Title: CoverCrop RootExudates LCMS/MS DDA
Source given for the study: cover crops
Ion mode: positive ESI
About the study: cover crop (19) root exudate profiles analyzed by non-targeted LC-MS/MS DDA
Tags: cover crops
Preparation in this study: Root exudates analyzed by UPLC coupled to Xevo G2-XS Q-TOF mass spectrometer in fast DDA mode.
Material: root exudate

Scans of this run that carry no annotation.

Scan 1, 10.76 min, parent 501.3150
467.3125	3
432.2673	3
419.3564	3
406.0486	3
403.2088	4
403.1600	4
397.1700	3
385.1750	3
380.1774	3
379.7916	2
379.1888	6
379.1635	100
319.1366	14
292.2351	3
277.0752	3
261.1291	5
223.1099	2
215.0876	3
207.0847	3
200.1488	3
195.0983	20
135.1295	2

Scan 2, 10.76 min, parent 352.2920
335.2990	27
317.2928	13
209.1911	15
163.1514	28
153.1278	20
149.1367	18
135.1202	32
135.1133	13
133.1018	16
131.0844	12
123.1154	32
121.1033	27
109.1008	43
105.0696	16
100.1095	12
95.0860	100
93.0732	17
83.0869	25
81.0741	68
81.0680	35
79.0551	18
69.0688	12

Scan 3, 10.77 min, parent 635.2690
385.1882	100
257.1355	83

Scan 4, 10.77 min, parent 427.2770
388.1971	5
387.3111	5
387.1822	19
387.1685	26
386.1819	100
385.1749	19
369.2634	6
352.2434	6
343.1846	4
314.2426	5
313.2019	4
297.1291	6
282.2959	9
274.0282	6
265.3326	4
249.1918	4
184.1363	7
173.1404	5
155.0923	8
116.1154	5
111.0451	6
70.0807	6

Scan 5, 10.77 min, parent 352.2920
335.2867	19
312.1372	21
238.1973	27
163.1564	25
163.1150	55
161.1346	35
153.1256	29
149.1357	33
145.1060	41
135.1143	34
123.1176	44
121.1015	57
109.1017	40
107.0875	44
105.0680	24
97.1062	33
95.0917	38
95.0840	100
95.0775	28
93.0700	35
83.0891	29
81.0679	49

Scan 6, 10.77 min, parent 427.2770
414.2060	6
410.2844	7
387.2624	9
387.1902	36
387.1707	48
386.2007	14
386.1812	100
385.2037	4
385.1865	7
372.2363	9
345.1398	5
336.2632	5
317.1369	5
278.1773	4
175.1293	5
163.1195	4
157.1037	7
149.1283	5
125.0624	8
123.1159	4
111.0449	4
95.0852	4

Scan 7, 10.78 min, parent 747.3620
747.3715	100
705.8657	1
680.1010	1
639.0995	2
627.3890	2
617.2805	1
577.4278	1
519.3990	1
453.1221	1
386.1856	5
385.1948	5
385.1795	19
383.2394	1
332.1858	1
294.1843	3
286.1801	3
256.1581	1
245.1339	1
199.0721	1
167.1520	1
133.0885	1
99.1245	2

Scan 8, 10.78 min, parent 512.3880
495.3854	26
485.3091	31
467.3153	35
458.3089	18
413.8056	16
379.1307	18
347.1211	16
332.2074	56
289.1496	33
257.2489	36
221.1363	38
195.1341	26
177.1117	80
175.0943	15
149.0191	18
146.1060	19
133.0993	43
133.0880	100
117.0961	23
112.1151	22
97.0751	20
89.0586	84

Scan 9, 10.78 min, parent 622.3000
604.8388	46
546.2072	45
541.0281	64
520.3464	63
482.1595	45
445.2794	58
440.2718	58
385.1857	76
385.1638	46
385.0216	55
383.4434	54
365.1968	42
285.2082	43
280.1547	100
277.2488	55
244.1283	39
196.0658	40
161.0586	63
149.0244	67
133.0943	42
115.0794	63
95.0876	37

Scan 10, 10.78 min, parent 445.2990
428.2230	32
405.2998	40
405.2629	49
405.2324	57
405.2000	44
385.1781	38
348.2967	68
341.0211	32
339.2993	31
333.1891	30
307.1394	30
261.1201	69
242.1378	32
214.1013	43
175.1335	51
165.0989	31
159.1198	40
119.0889	36
117.0917	100
117.0859	36
115.0715	39
109.1007	44

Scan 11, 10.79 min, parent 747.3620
747.3710	100
730.5430	1
712.5146	1
702.7682	1
686.4056	1
632.5676	2
626.7385	1
618.4141	1
595.4894	2
560.4119	1
538.4196	1
464.2732	1
437.2237	1
434.1015	1
386.2004	1
386.1713	1
385.1786	28
334.2050	1
293.1838	1
271.2657	1
209.1468	1
175.1398	1

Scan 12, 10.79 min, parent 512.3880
498.0444	12
497.2878	13
495.3928	14
477.3857	13
471.3079	15
446.3004	38
393.2434	12
386.2038	14
385.1845	13
327.2160	13
303.1334	12
283.1724	20
253.1104	12
214.1396	11
177.1123	44
134.0969	12
133.0934	47
133.0864	100
127.1489	11
117.0898	15
89.0667	40
89.0586	74

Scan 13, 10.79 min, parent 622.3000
589.3654	33
581.0839	29
555.4901	39
550.4891	45
541.9120	65
541.1453	33
538.7255	53
515.8057	31
494.4066	28
459.3641	36
451.3116	30
392.0728	39
385.1946	44
345.2499	28
316.2353	28
265.1414	30
241.1678	28
239.1774	100
235.1619	29
189.0601	31
172.1169	37
152.1181	27

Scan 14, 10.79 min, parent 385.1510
345.2357	67
345.2209	100
344.2616	85
344.2508	25
319.1566	20
287.1438	21
273.0223	19
256.8363	18
248.1719	46
237.1606	20
222.9807	18
218.1705	21
215.0178	22
182.0991	29
174.0976	19
163.9808	19
161.0241	18
147.0528	18
129.9868	20
117.0268	29
109.1047	20
105.0727	21

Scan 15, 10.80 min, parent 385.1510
345.2233	62
345.1265	20
344.2664	100
344.2502	25
344.2229	45
343.2539	38
304.2389	42
303.1507	35
273.1264	35
267.0743	24
248.0673	22
243.2109	27
227.0606	25
212.0997	22
172.1124	19
166.1561	20
163.1527	20
159.1168	21
147.0233	19
123.0852	25
120.0816	21
83.0498	19

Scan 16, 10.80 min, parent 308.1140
251.1624	13
231.1013	19
230.0978	100
229.0865	22
226.8926	21
204.0998	11
203.1033	25
203.0849	73
202.0768	17
190.0786	28
163.1589	20
162.1309	12
152.1026	11
149.0265	13
148.0806	28
138.0797	11
133.0979	11
129.0271	11
123.1151	11
111.0422	11
106.0698	11
79.0567	12

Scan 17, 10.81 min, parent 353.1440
313.2387	2
312.2611	3
272.1024	6
271.0979	27
270.1653	3
242.1370	5
239.0930	2
236.2386	3
215.1504	3
211.1092	2
189.0162	100
172.0138	3
171.0037	6
137.0665	5
123.1296	3
121.1021	2
109.1019	3
94.0389	2
93.0692	3
81.0744	4
71.0857	2
70.0678	4

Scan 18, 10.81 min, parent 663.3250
646.2960	31
623.3596	51
613.3770	48
600.4073	32
581.1822	32
566.4745	29
534.4775	31
524.4061	33
514.3035	28
463.2909	39
453.2561	29
409.2514	37
402.1576	31
390.1792	43
385.1711	53
364.1990	100
323.0961	52
225.0686	39
224.1254	28
219.1795	41
112.1189	56
73.0287	31

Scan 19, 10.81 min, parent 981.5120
892.4869	3
677.2449	2
620.3173	26
619.3106	100
126.1320	2

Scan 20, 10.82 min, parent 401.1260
389.4206	83
383.2725	57
366.4125	75
361.2788	48
361.2469	56
361.2167	100
358.2500	38
355.2684	48
330.2713	52
330.2360	48
315.1060	48
303.1418	64
273.0370	91
261.1591	78
260.9653	46
240.1314	48
211.1448	44
204.1134	68
203.1875	38
152.1074	44
147.1194	41
109.1026	54

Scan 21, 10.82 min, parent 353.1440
336.3271	3
272.0975	2
271.0986	26
212.0744	2
189.0155	100
171.0073	11
133.1024	4
93.0700	3
81.0747	4

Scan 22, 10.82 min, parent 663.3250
615.3961	73
608.4372	60
576.4007	62
559.1888	100
546.9730	48
543.3809	80
503.3297	55
385.1728	51
353.1917	54
353.1793	63
216.0115	45
121.0629	47

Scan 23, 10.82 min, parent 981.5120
981.5202	23
947.2778	2
940.4040	2
922.4584	4
899.3547	3
872.7405	5
863.4357	3
860.7759	7
755.0944	2
714.6193	4
621.3312	2
621.3126	3
620.3342	7
620.3121	17
619.3116	100
542.1666	4
518.6750	3

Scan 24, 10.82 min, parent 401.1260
397.1005	53
383.0390	81
374.3152	60
361.2875	45
361.2269	85
356.3360	47
341.3274	85
319.2710	62
303.2013	47
294.2276	47
285.1703	47
284.1209	66
279.1281	81
273.2250	66
256.2809	42
252.1315	42
214.0880	45
196.0010	100
149.0240	42
144.9927	42
139.0334	42
118.0705	64

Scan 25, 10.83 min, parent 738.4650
738.4745	100
720.5382	1
684.1947	1
662.4079	1
651.1811	1
610.8052	1
541.7400	1
538.2090	1
529.2327	1
511.3711	1
455.3390	2
441.2079	2
440.2560	2
435.2765	2
435.2628	3
413.1302	1
385.1754	2
374.3211	1
313.1969	2
197.1412	1
121.1055	1
89.0642	1

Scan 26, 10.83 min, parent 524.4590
459.1887	15
442.1682	20
442.1533	81
425.3841	96
401.1316	20
385.1953	43
385.1752	32
233.0891	16
133.0850	15
123.0814	23
100.1191	73
100.1110	100

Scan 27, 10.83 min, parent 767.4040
767.4113	100
760.4076	1
758.9866	1
684.3815	1
654.3807	1
648.3688	1
645.2481	1
632.3167	1
616.4814	1
563.1599	2
483.2528	1
385.1836	2
325.1192	1
233.1938	1
120.0795	1
112.1100	1
87.0481	1

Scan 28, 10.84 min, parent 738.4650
738.4724	100
718.7616	1
666.9566	1
647.0377	1
640.2825	2
618.3221	1
605.3434	2
599.4320	1
570.3073	1
569.3140	1
564.9778	2
556.2346	2
552.2055	1
452.7908	1
385.1802	2
353.1637	1
327.1983	1
247.1058	1
183.0650	1
170.0972	1
131.0725	1
89.0556	1

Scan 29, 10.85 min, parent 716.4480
716.4583	100
712.4253	1
711.1295	2
700.4935	2
634.4263	3
598.3019	1
575.4481	2
569.2991	2
555.3187	1
546.3625	1
538.4680	1
480.3431	1
413.2471	2
403.7816	2
385.1741	3
355.3093	1
355.2800	2
269.9856	2
263.1498	1
177.1184	2
173.1255	2
104.1094	1

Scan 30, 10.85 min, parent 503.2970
488.6591	8
487.3298	10
467.8033	38
467.3089	100
423.2254	8
413.2457	11
399.1581	12
398.1810	13
385.1798	18
381.1652	49
381.1517	23
380.1706	34
380.1546	42
379.1696	23
379.1541	13
316.1349	8
269.1760	8
268.3058	9
241.2018	10
208.1043	9
175.0711	11
73.0321	8
